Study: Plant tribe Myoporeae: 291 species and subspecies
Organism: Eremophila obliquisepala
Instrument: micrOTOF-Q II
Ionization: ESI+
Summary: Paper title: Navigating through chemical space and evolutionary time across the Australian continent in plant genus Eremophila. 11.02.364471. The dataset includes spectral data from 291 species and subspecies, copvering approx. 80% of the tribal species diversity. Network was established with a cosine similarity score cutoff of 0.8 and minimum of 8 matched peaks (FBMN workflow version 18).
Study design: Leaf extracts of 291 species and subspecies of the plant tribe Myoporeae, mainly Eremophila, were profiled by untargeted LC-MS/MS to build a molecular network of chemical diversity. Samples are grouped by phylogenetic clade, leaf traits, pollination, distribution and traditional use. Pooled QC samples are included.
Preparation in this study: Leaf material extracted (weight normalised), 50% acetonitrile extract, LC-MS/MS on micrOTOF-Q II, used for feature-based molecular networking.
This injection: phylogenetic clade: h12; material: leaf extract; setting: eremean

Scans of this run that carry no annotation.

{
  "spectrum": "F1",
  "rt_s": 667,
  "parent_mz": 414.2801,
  "ions": {"71.050": 11, "109.101": 15, "127.111": 79, "131.087": 11, "143.084": 13, "145.103": 21, "159.117": 19, "171.117": 10, "173.133": 11, "179.106": 13, "187.149": 21, "193.122": 14, "199.147": 16, "245.151": 10, "255.210": 41, "256.216": 9, "273.220": 74, "274.228": 14, "283.206": 11, "301.216": 100, "302.221": 28, "319.225": 12}
}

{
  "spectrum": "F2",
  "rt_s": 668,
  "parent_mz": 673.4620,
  "ions": {"109.100": 3, "127.112": 23, "145.100": 3, "159.117": 2, "179.107": 2, "187.147": 2, "189.090": 2, "193.121": 7, "245.226": 3, "255.211": 16, "256.215": 3, "257.227": 4, "273.221": 50, "274.224": 12, "275.228": 2, "283.205": 6, "291.232": 8, "301.216": 100, "302.220": 19, "303.220": 2, "319.227": 27, "320.228": 7}
}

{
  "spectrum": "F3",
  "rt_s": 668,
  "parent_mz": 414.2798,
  "ions": {"71.048": 10, "109.101": 12, "127.112": 79, "131.086": 12, "143.088": 9, "145.102": 16, "157.102": 10, "159.116": 20, "171.118": 14, "179.108": 13, "187.148": 20, "193.121": 14, "199.150": 13, "245.223": 11, "255.210": 51, "256.213": 11, "273.221": 74, "274.223": 17, "283.205": 15, "301.216": 100, "302.221": 22, "319.226": 14}
}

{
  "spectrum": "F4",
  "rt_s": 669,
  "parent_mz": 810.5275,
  "ions": {"127.111": 3, "247.295": 1, "255.213": 2, "273.223": 7, "275.238": 1, "291.232": 4, "292.228": 2, "301.216": 27, "302.219": 7, "303.221": 2, "319.227": 56, "320.231": 12, "321.237": 2, "337.238": 54, "337.389": 1, "338.241": 11, "339.245": 1, "354.267": 11, "355.278": 3, "414.285": 100, "415.287": 22, "416.288": 3}
}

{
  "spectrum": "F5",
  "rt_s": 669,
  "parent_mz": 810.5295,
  "ions": {"127.109": 3, "211.162": 1, "256.206": 1, "273.222": 8, "274.226": 2, "291.233": 6, "301.216": 26, "302.218": 7, "319.228": 52, "320.233": 11, "321.242": 2, "337.237": 46, "338.241": 11, "339.245": 2, "354.270": 12, "355.267": 3, "356.265": 1, "414.285": 100, "414.464": 1, "415.285": 30, "416.290": 5}
}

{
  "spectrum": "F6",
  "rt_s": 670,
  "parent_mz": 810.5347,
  "ions": {"255.230": 2, "257.219": 1, "273.218": 9, "274.229": 2, "291.235": 4, "301.217": 34, "302.224": 5, "303.227": 2, "310.234": 1, "319.226": 53, "320.231": 12, "321.231": 2, "337.238": 53, "338.243": 10, "339.247": 2, "354.264": 12, "355.267": 3, "414.286": 100, "414.472": 2, "415.287": 23, "416.295": 4, "419.246": 2}
}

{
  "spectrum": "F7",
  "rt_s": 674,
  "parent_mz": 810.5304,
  "ions": {"127.112": 3, "255.218": 1, "273.220": 14, "274.232": 2, "275.234": 1, "283.211": 1, "291.229": 8, "292.235": 2, "301.216": 52, "302.219": 10, "319.228": 79, "320.230": 17, "321.229": 2, "337.238": 79, "338.243": 20, "339.247": 2, "354.262": 17, "355.264": 4, "377.234": 1, "414.286": 100, "415.288": 27, "416.288": 3}
}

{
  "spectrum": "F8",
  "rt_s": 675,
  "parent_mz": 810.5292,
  "ions": {"127.113": 2, "255.214": 1, "257.223": 1, "273.221": 10, "274.226": 4, "283.208": 1, "291.231": 8, "301.215": 46, "302.220": 8, "303.220": 1, "319.227": 77, "320.229": 15, "321.235": 2, "337.237": 80, "338.240": 18, "339.241": 2, "354.263": 18, "355.268": 4, "377.236": 3, "414.284": 100, "415.288": 23, "416.291": 3}
}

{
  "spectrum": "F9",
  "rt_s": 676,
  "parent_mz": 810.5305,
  "ions": {"127.113": 3, "255.215": 2, "273.220": 10, "274.224": 2, "275.227": 1, "291.234": 6, "292.230": 1, "301.217": 45, "302.220": 10, "319.227": 82, "320.229": 19, "321.234": 1, "337.237": 76, "338.239": 18, "339.246": 3, "354.266": 15, "355.266": 4, "377.234": 1, "378.234": 1, "414.285": 100, "415.286": 25, "416.290": 3}
}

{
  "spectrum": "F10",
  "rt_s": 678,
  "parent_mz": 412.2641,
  "ions": {"71.049": 23, "109.102": 16, "123.119": 12, "127.112": 72, "131.088": 14, "143.088": 12, "145.102": 26, "147.119": 15, "157.100": 16, "159.116": 23, "171.120": 15, "173.131": 19, "179.104": 12, "187.148": 30, "201.157": 15, "245.220": 15, "255.211": 62, "257.225": 12, "273.223": 84, "283.209": 13, "291.237": 14, "301.214": 100}
}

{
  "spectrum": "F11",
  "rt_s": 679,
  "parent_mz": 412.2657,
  "ions": {"71.049": 16, "109.100": 14, "127.111": 91, "137.132": 14, "143.082": 13, "145.103": 25, "147.117": 14, "159.116": 27, "171.118": 20, "175.147": 17, "179.106": 18, "187.149": 26, "193.122": 14, "199.145": 14, "203.142": 13, "221.158": 15, "255.210": 54, "271.201": 15, "273.220": 81, "283.206": 20, "299.196": 16, "301.213": 100}
}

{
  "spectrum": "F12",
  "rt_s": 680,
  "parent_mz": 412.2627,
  "ions": {"81.069": 13, "109.100": 20, "127.114": 62, "131.089": 19, "145.101": 36, "147.115": 14, "149.127": 16, "159.117": 30, "171.119": 17, "173.131": 23, "179.108": 14, "185.132": 17, "187.148": 30, "193.119": 16, "199.149": 14, "253.190": 19, "255.208": 33, "273.218": 67, "283.211": 17, "299.192": 14, "301.216": 100, "319.228": 15}
}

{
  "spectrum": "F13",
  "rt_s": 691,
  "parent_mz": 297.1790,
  "ions": {"69.070": 11, "79.054": 13, "81.069": 30, "91.053": 23, "95.086": 38, "96.090": 15, "103.053": 12, "104.062": 21, "105.068": 27, "106.074": 12, "107.088": 41, "131.052": 32, "131.087": 13, "132.058": 86, "133.065": 21, "143.087": 17, "145.066": 100, "146.070": 11, "147.117": 14, "159.082": 25, "171.085": 17, "171.109": 11}
}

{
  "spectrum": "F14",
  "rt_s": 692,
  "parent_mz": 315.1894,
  "ions": {"91.056": 13, "93.069": 17, "95.086": 18, "105.070": 38, "109.102": 15, "117.068": 19, "119.088": 13, "129.072": 14, "131.085": 62, "132.056": 15, "135.044": 19, "145.064": 28, "145.102": 72, "147.118": 13, "149.060": 85, "171.120": 20, "175.077": 19, "185.131": 14, "189.091": 41, "205.086": 16, "297.182": 100, "298.193": 27}
}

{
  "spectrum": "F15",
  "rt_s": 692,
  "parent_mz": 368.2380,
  "ions": {"81.070": 12, "95.087": 15, "109.101": 13, "121.065": 19, "135.120": 9, "145.100": 17, "147.114": 8, "149.060": 8, "161.096": 15, "171.117": 13, "175.147": 10, "189.093": 10, "189.127": 10, "241.195": 12, "259.210": 8, "269.191": 25, "287.202": 45, "288.200": 13, "297.185": 100, "298.188": 28, "315.196": 41, "316.215": 9}
}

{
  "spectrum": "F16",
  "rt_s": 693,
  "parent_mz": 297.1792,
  "ions": {"79.053": 10, "81.070": 59, "91.054": 11, "93.070": 9, "95.086": 45, "104.064": 18, "105.070": 26, "107.086": 34, "131.050": 29, "131.085": 17, "132.057": 92, "133.063": 17, "136.051": 13, "143.089": 15, "145.065": 100, "146.067": 14, "147.121": 16, "155.086": 10, "157.064": 9, "159.079": 33, "171.080": 19, "171.111": 15}
}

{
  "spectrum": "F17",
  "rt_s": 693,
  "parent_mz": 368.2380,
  "ions": {"81.070": 9, "95.085": 18, "109.099": 9, "121.066": 13, "121.099": 7, "131.084": 10, "145.101": 21, "147.078": 7, "149.058": 9, "161.097": 11, "171.119": 7, "189.090": 16, "189.125": 14, "193.154": 8, "241.190": 10, "269.190": 28, "287.202": 38, "288.201": 11, "297.186": 100, "298.187": 21, "315.196": 46, "316.199": 15}
}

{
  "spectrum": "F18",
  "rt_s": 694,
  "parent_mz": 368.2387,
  "ions": {"97.100": 9, "105.068": 9, "109.100": 9, "119.086": 9, "121.064": 17, "131.086": 17, "145.104": 13, "147.113": 8, "149.059": 10, "161.097": 10, "163.109": 8, "189.093": 9, "189.128": 14, "241.197": 9, "251.177": 10, "269.189": 18, "287.201": 45, "288.201": 15, "297.186": 100, "298.191": 24, "315.195": 57, "316.198": 9}
}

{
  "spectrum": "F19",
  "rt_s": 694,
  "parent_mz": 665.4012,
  "ions": {"95.088": 1, "169.123": 1, "189.090": 5, "193.159": 3, "211.171": 2, "287.200": 2, "297.185": 67, "298.189": 12, "299.192": 2, "315.196": 100, "316.198": 20, "317.209": 3, "333.205": 11, "334.210": 3}
}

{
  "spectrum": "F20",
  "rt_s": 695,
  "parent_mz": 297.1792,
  "ions": {"81.069": 66, "91.055": 20, "93.069": 16, "95.048": 8, "95.087": 36, "104.062": 24, "105.070": 35, "107.086": 34, "129.071": 11, "131.050": 38, "131.086": 12, "132.058": 100, "133.064": 26, "136.052": 8, "143.088": 16, "145.065": 100, "146.069": 16, "147.116": 20, "159.081": 33, "171.080": 22, "197.133": 8, "199.111": 14}
}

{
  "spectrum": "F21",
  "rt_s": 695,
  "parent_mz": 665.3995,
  "ions": {"81.068": 2, "95.088": 1, "169.119": 2, "175.148": 1, "189.090": 5, "193.158": 4, "194.160": 1, "211.171": 1, "287.198": 3, "297.185": 66, "298.188": 12, "299.187": 1, "315.196": 100, "316.199": 21, "317.205": 2, "333.207": 11, "334.213": 3}
}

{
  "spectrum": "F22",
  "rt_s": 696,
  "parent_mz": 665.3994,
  "ions": {"125.093": 1, "149.060": 1, "169.120": 1, "175.150": 1, "189.089": 4, "193.159": 2, "203.106": 1, "211.171": 1, "269.190": 1, "287.203": 3, "297.183": 68, "298.186": 16, "299.202": 2, "315.196": 100, "316.198": 21, "317.208": 3, "318.194": 1, "333.208": 12, "334.208": 3, "335.225": 2}
}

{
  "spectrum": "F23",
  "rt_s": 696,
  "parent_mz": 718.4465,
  "ions": {"109.097": 2, "189.112": 2, "193.163": 5, "211.170": 10, "212.176": 1, "287.199": 6, "287.259": 1, "288.205": 1, "297.185": 50, "298.186": 12, "305.207": 1, "315.198": 40, "316.202": 9, "317.199": 2, "333.204": 46, "334.209": 10, "335.223": 2, "351.214": 3, "368.245": 100, "368.410": 3, "369.245": 24, "370.249": 2}
}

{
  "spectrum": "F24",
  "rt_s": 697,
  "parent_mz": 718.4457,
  "ions": {"149.055": 2, "169.115": 2, "193.161": 4, "211.169": 9, "212.162": 2, "226.822": 2, "269.189": 4, "287.202": 5, "297.185": 43, "298.192": 11, "305.210": 2, "315.197": 48, "316.198": 9, "317.204": 2, "333.207": 48, "334.205": 17, "350.232": 2, "351.221": 3, "352.201": 2, "368.242": 100, "369.246": 22, "430.939": 2}
}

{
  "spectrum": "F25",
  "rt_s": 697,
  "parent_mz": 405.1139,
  "ions": {"183.102": 3, "327.084": 4, "343.094": 4, "344.068": 3, "347.067": 9, "355.082": 7, "357.091": 4, "359.095": 4, "369.092": 4, "370.103": 6, "371.101": 5, "372.085": 14, "373.092": 26, "374.089": 16, "375.070": 15, "375.127": 6, "387.105": 6, "388.122": 10, "389.121": 6, "390.096": 17, "403.140": 57, "405.120": 100}
}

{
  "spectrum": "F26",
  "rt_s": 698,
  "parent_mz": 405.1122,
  "ions": {"326.075": 6, "330.072": 6, "331.052": 4, "345.098": 5, "347.083": 8, "355.071": 6, "357.189": 4, "371.110": 4, "372.087": 14, "373.091": 15, "374.086": 9, "375.069": 20, "375.171": 5, "376.081": 5, "387.113": 7, "388.122": 8, "389.100": 8, "389.143": 10, "390.093": 20, "391.096": 10, "403.141": 35, "405.118": 100}
}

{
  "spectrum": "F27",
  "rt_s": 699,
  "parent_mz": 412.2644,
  "ions": {"119.082": 22, "125.096": 25, "131.086": 37, "143.103": 36, "145.101": 36, "159.116": 29, "169.098": 22, "173.130": 100, "197.133": 26, "199.147": 98, "200.151": 31, "201.164": 27, "217.161": 24, "219.136": 44, "231.139": 40, "243.133": 23, "245.155": 74, "246.156": 23, "253.195": 39, "271.205": 27, "299.199": 37, "317.206": 28}
}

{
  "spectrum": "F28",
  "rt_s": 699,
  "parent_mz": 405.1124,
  "ions": {"187.059": 15, "189.155": 16, "339.100": 16, "344.080": 20, "347.081": 19, "355.088": 20, "357.050": 28, "361.099": 25, "371.186": 16, "372.084": 66, "372.150": 16, "373.085": 73, "375.079": 52, "376.074": 15, "387.108": 47, "388.101": 18, "389.092": 39, "390.090": 93, "390.196": 15, "391.131": 20, "403.138": 100, "403.213": 39}
}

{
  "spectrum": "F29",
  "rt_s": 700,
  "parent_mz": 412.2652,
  "ions": {"125.094": 26, "131.086": 17, "143.104": 37, "145.104": 33, "157.099": 18, "169.098": 16, "173.133": 80, "185.134": 27, "199.148": 100, "200.152": 18, "201.164": 26, "211.148": 16, "213.165": 23, "215.140": 20, "217.161": 31, "219.141": 30, "231.138": 42, "243.141": 21, "245.155": 46, "253.191": 18, "271.197": 19, "299.200": 26}
}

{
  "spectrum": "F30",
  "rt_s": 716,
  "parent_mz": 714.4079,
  "ions": {"219.160": 4, "255.137": 6, "281.182": 4, "285.184": 7, "313.176": 21, "314.182": 8, "331.187": 100, "332.190": 27, "333.201": 11, "349.199": 97, "350.206": 18, "366.224": 60, "367.231": 15}
}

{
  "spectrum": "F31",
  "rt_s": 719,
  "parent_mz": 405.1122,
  "ions": {"99.078": 7, "133.100": 5, "295.194": 6, "308.171": 6, "346.054": 5, "357.063": 6, "372.094": 5, "375.078": 14, "389.080": 7, "390.095": 24, "391.120": 6, "405.118": 100}
}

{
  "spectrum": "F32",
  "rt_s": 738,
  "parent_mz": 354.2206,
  "ions": {"81.068": 11, "95.087": 12, "105.070": 11, "119.084": 17, "131.084": 36, "132.081": 9, "133.100": 11, "143.088": 13, "149.097": 10, "157.100": 29, "159.117": 29, "171.114": 10, "179.102": 13, "185.133": 18, "203.106": 14, "213.163": 100, "214.161": 12, "231.176": 26, "232.172": 11, "241.158": 12, "259.167": 77, "273.214": 10}
}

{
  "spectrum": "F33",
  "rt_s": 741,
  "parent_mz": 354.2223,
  "ions": {"69.069": 10, "81.071": 11, "95.087": 18, "105.072": 11, "131.088": 26, "133.106": 10, "145.096": 16, "149.061": 10, "149.096": 11, "157.102": 19, "158.101": 11, "159.116": 24, "171.115": 14, "185.130": 20, "203.179": 13, "213.162": 100, "214.164": 23, "231.173": 35, "241.166": 10, "259.170": 72, "260.172": 22, "283.209": 10}
}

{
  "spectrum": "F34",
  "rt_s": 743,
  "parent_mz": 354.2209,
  "ions": {"81.069": 33, "85.064": 15, "95.086": 8, "105.069": 20, "111.077": 8, "131.085": 25, "133.103": 21, "145.099": 17, "157.099": 10, "159.116": 29, "171.117": 13, "185.139": 15, "199.144": 10, "203.112": 8, "203.140": 13, "213.165": 100, "214.166": 20, "215.172": 9, "231.174": 26, "241.161": 10, "259.170": 57, "260.171": 9}
}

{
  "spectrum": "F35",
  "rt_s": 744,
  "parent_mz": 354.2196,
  "ions": {"81.069": 18, "85.066": 12, "95.085": 17, "105.069": 21, "119.083": 11, "131.085": 28, "133.100": 12, "143.086": 11, "145.104": 10, "147.113": 11, "157.099": 29, "159.119": 22, "159.149": 11, "171.117": 19, "185.130": 11, "213.163": 100, "214.167": 23, "231.172": 39, "241.157": 12, "259.168": 68, "260.173": 15, "277.181": 11}
}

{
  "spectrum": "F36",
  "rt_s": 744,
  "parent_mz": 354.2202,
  "ions": {"81.072": 11, "95.085": 11, "105.067": 10, "119.086": 8, "121.098": 9, "131.085": 27, "133.100": 10, "143.086": 12, "145.102": 13, "157.101": 24, "159.115": 19, "171.115": 11, "179.099": 14, "199.147": 8, "203.108": 11, "213.163": 100, "214.164": 18, "231.175": 29, "241.160": 16, "259.171": 56, "259.221": 14, "301.237": 8}
}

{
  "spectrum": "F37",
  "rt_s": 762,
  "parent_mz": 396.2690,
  "ions": {"81.069": 11, "93.068": 13, "109.101": 16, "119.086": 11, "131.085": 16, "143.087": 32, "145.101": 16, "157.099": 16, "173.136": 18, "179.109": 11, "185.142": 12, "189.098": 16, "199.147": 45, "200.149": 20, "209.132": 11, "219.145": 12, "231.139": 15, "245.152": 21, "255.210": 57, "283.202": 25, "301.213": 100, "302.218": 21}
}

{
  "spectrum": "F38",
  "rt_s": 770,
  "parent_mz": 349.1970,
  "ions": {"81.069": 18, "93.070": 8, "95.083": 17, "109.102": 23, "123.117": 15, "135.117": 7, "147.042": 8, "151.038": 18, "165.054": 100, "165.160": 11, "166.058": 10, "177.053": 7, "179.075": 7, "191.072": 15, "193.158": 10, "205.088": 9, "219.097": 7, "285.187": 9, "303.194": 19, "313.177": 75, "314.185": 16, "331.188": 26}
}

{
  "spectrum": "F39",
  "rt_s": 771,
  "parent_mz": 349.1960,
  "ions": {"81.070": 12, "83.086": 8, "95.087": 13, "109.101": 19, "123.116": 16, "135.119": 8, "147.081": 12, "149.060": 8, "151.041": 22, "151.109": 7, "165.055": 100, "165.161": 8, "166.058": 10, "175.146": 8, "191.071": 23, "205.085": 16, "267.176": 8, "285.185": 10, "303.199": 13, "313.183": 77, "314.182": 16, "331.192": 21}
}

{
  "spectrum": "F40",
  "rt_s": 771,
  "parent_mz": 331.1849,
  "ions": {"81.070": 20, "91.054": 31, "93.072": 15, "95.084": 24, "119.085": 15, "121.065": 15, "123.118": 23, "135.120": 14, "147.045": 16, "147.079": 16, "147.112": 17, "151.041": 30, "161.095": 12, "165.054": 100, "166.053": 15, "191.071": 22, "267.179": 15, "285.183": 16, "295.169": 15, "313.180": 66, "314.181": 18, "331.185": 36}
}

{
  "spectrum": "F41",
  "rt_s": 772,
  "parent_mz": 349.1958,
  "ions": {"81.071": 10, "95.086": 19, "109.102": 14, "123.117": 14, "147.080": 11, "149.061": 6, "151.038": 21, "161.097": 6, "165.055": 100, "165.162": 8, "166.058": 11, "175.145": 6, "179.070": 7, "191.070": 23, "193.158": 6, "205.086": 15, "285.184": 12, "303.197": 11, "313.179": 87, "314.184": 17, "331.188": 30, "332.195": 7}
}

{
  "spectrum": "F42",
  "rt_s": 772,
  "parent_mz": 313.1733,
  "ions": {"81.072": 55, "93.071": 37, "95.049": 26, "95.084": 72, "105.070": 51, "107.085": 69, "120.054": 42, "121.067": 32, "121.101": 27, "123.080": 36, "137.022": 28, "137.098": 51, "147.044": 36, "147.077": 50, "147.114": 29, "148.052": 82, "149.063": 100, "152.047": 44, "161.058": 28, "173.101": 25, "175.072": 43, "267.178": 29}
}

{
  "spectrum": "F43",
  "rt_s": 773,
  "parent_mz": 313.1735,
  "ions": {"81.069": 55, "93.071": 23, "95.084": 94, "105.070": 41, "107.086": 41, "109.102": 40, "119.086": 26, "120.056": 54, "121.028": 36, "121.065": 40, "121.104": 26, "123.079": 35, "133.068": 30, "135.040": 26, "147.047": 38, "147.081": 54, "147.113": 24, "148.052": 99, "149.059": 100, "152.048": 36, "161.061": 58, "161.091": 26}
}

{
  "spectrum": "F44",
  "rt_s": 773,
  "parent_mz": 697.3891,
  "ions": {"165.055": 4, "193.160": 6, "194.172": 2, "205.097": 2, "207.100": 1, "211.169": 4, "261.110": 1, "271.117": 1, "285.190": 1, "303.194": 17, "304.200": 3, "312.162": 2, "313.180": 64, "314.186": 12, "315.187": 1, "331.190": 100, "332.196": 17, "332.349": 1, "333.211": 3, "349.200": 44, "350.205": 11, "476.345": 1}
}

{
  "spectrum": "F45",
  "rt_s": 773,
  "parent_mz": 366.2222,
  "ions": {"81.073": 7, "95.085": 10, "109.101": 9, "119.084": 5, "123.118": 8, "147.083": 5, "151.041": 14, "165.055": 72, "165.164": 5, "166.056": 5, "175.148": 8, "187.073": 5, "189.055": 4, "191.071": 14, "193.163": 5, "205.089": 11, "285.190": 6, "303.199": 10, "313.181": 100, "314.181": 31, "331.192": 41, "332.206": 7}
}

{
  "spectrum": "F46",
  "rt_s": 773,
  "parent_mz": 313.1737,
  "ions": {"81.070": 35, "91.054": 25, "95.086": 53, "105.070": 30, "107.085": 34, "119.085": 20, "120.059": 22, "121.063": 31, "121.105": 17, "123.081": 25, "123.118": 18, "131.083": 24, "137.101": 21, "147.044": 38, "147.081": 30, "147.115": 24, "148.052": 82, "149.059": 100, "161.060": 31, "175.077": 22, "213.125": 23, "215.101": 19}
}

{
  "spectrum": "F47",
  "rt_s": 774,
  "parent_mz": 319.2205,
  "ions": {"81.070": 32, "93.071": 41, "95.085": 70, "105.070": 63, "107.083": 42, "109.101": 42, "119.087": 43, "121.099": 31, "125.096": 26, "133.101": 33, "135.119": 43, "145.102": 45, "147.117": 40, "159.118": 52, "173.130": 29, "199.147": 29, "203.143": 35, "209.131": 27, "255.218": 27, "283.208": 32, "301.216": 100, "302.218": 30}
}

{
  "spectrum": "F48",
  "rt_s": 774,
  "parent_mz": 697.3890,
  "ions": {"111.089": 1, "149.133": 2, "165.054": 4, "175.148": 2, "193.158": 10, "194.162": 2, "205.085": 4, "211.168": 3, "285.187": 4, "295.163": 2, "303.195": 19, "304.193": 5, "311.178": 2, "313.179": 84, "314.185": 13, "315.189": 3, "331.191": 100, "331.360": 1, "332.197": 19, "333.201": 3, "349.201": 51, "350.207": 10}
}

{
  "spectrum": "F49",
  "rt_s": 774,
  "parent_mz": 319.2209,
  "ions": {"81.070": 23, "93.068": 21, "95.087": 38, "105.071": 42, "107.086": 37, "109.101": 34, "119.086": 36, "121.101": 35, "131.085": 25, "133.100": 23, "135.118": 21, "145.101": 54, "147.118": 45, "157.101": 21, "159.118": 54, "185.135": 27, "199.148": 28, "203.145": 28, "213.165": 29, "283.207": 29, "301.215": 100, "302.213": 31}
}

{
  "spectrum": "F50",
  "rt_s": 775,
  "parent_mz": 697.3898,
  "ions": {"165.057": 7, "181.043": 2, "189.067": 2, "191.069": 2, "193.160": 10, "194.166": 2, "205.096": 2, "219.092": 2, "285.174": 4, "303.194": 14, "304.201": 3, "313.181": 76, "314.185": 16, "314.335": 2, "315.189": 2, "331.190": 100, "332.196": 26, "333.201": 3, "349.202": 46, "350.202": 12, "351.199": 2, "359.218": 3}
}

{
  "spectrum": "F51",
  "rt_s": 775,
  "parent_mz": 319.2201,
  "ions": {"81.068": 42, "93.071": 40, "95.087": 53, "105.070": 40, "107.085": 76, "109.101": 43, "119.085": 35, "121.101": 27, "131.084": 36, "133.101": 30, "145.101": 44, "147.116": 55, "159.117": 51, "185.130": 32, "199.149": 31, "203.145": 36, "209.129": 30, "213.163": 30, "227.177": 32, "255.210": 44, "283.208": 28, "301.219": 100}
}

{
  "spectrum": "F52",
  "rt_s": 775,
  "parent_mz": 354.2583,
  "ions": {"69.069": 15, "81.069": 25, "93.067": 18, "95.085": 32, "107.089": 17, "119.083": 17, "133.103": 15, "135.118": 26, "145.102": 17, "147.122": 21, "149.130": 21, "159.114": 27, "161.135": 19, "173.129": 14, "185.132": 15, "187.143": 13, "203.144": 17, "273.217": 13, "283.203": 25, "291.236": 14, "301.217": 100, "302.216": 18}
}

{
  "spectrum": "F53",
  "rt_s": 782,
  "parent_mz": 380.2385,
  "ions": {"95.084": 20, "105.068": 19, "111.080": 19, "119.084": 17, "131.086": 57, "145.100": 50, "147.117": 14, "157.098": 18, "159.117": 24, "173.131": 81, "183.113": 22, "187.147": 27, "197.131": 17, "199.147": 100, "219.140": 24, "239.180": 62, "240.193": 16, "245.153": 18, "257.191": 79, "258.191": 21, "285.186": 73, "303.195": 28}
}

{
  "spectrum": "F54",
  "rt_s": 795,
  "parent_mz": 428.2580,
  "ions": {"83.049": 12, "95.048": 55, "95.083": 13, "113.098": 49, "119.088": 14, "133.101": 33, "173.133": 14, "175.148": 25, "191.143": 61, "201.127": 100, "202.131": 12, "203.146": 17, "219.136": 55, "231.136": 16, "237.149": 38, "255.160": 13, "269.195": 21, "297.177": 67, "298.182": 18, "315.196": 41, "333.206": 16, "375.217": 34}
}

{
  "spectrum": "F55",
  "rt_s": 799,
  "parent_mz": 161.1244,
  "ions": {"67.057": 7, "69.069": 6, "77.038": 14, "79.053": 26, "81.069": 18, "91.054": 77, "93.070": 18, "103.054": 21, "104.058": 6, "105.070": 100, "106.074": 16, "107.087": 8, "115.056": 7, "117.069": 22, "119.085": 50, "120.095": 5, "129.066": 5, "130.073": 14, "131.084": 19, "131.139": 5, "132.091": 5, "133.103": 15}
}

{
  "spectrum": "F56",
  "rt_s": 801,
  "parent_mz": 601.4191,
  "ions": {"81.070": 5, "95.086": 6, "109.100": 12, "123.117": 6, "145.100": 6, "147.114": 18, "149.134": 8, "159.117": 39, "160.121": 8, "161.132": 100, "162.138": 9, "191.108": 7, "199.149": 11, "205.121": 6, "245.153": 14, "255.211": 66, "256.218": 12, "265.193": 16, "283.207": 29, "284.207": 7, "301.216": 79, "302.219": 21}
}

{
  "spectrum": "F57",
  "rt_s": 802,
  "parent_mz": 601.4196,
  "ions": {"95.085": 7, "109.102": 12, "119.087": 7, "131.085": 7, "145.101": 8, "147.118": 19, "149.136": 8, "159.117": 43, "160.119": 7, "161.133": 100, "162.136": 11, "173.137": 7, "191.105": 13, "199.148": 8, "245.153": 24, "255.211": 70, "256.216": 14, "265.194": 16, "283.205": 35, "284.208": 11, "301.217": 83, "302.220": 16}
}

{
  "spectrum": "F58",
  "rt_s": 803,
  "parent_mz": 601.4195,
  "ions": {"81.069": 11, "95.088": 10, "105.069": 10, "109.100": 10, "119.086": 8, "145.101": 12, "147.117": 15, "149.136": 11, "159.116": 67, "161.133": 100, "162.135": 13, "191.106": 10, "199.147": 16, "219.136": 9, "245.153": 14, "255.211": 90, "256.213": 17, "265.194": 20, "283.206": 50, "284.206": 10, "301.214": 85, "302.219": 27}
}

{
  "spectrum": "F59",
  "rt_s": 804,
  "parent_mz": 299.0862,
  "ions": {"81.070": 27, "91.054": 11, "93.071": 20, "95.085": 20, "105.071": 25, "107.086": 29, "109.103": 18, "119.087": 21, "131.086": 22, "133.102": 19, "143.088": 12, "145.100": 20, "147.119": 19, "159.117": 25, "161.132": 100, "173.132": 12, "185.132": 13, "199.150": 21, "238.065": 14, "255.213": 28, "266.058": 28, "284.067": 21}
}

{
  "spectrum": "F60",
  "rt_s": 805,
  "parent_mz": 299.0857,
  "ions": {"69.072": 15, "81.068": 29, "93.070": 38, "95.086": 18, "105.069": 32, "107.084": 25, "109.099": 18, "119.087": 24, "131.086": 25, "133.101": 21, "145.100": 27, "147.116": 13, "149.130": 13, "159.121": 15, "161.132": 100, "171.117": 13, "185.133": 16, "199.149": 16, "238.063": 31, "255.211": 31, "266.058": 43, "284.067": 26}
}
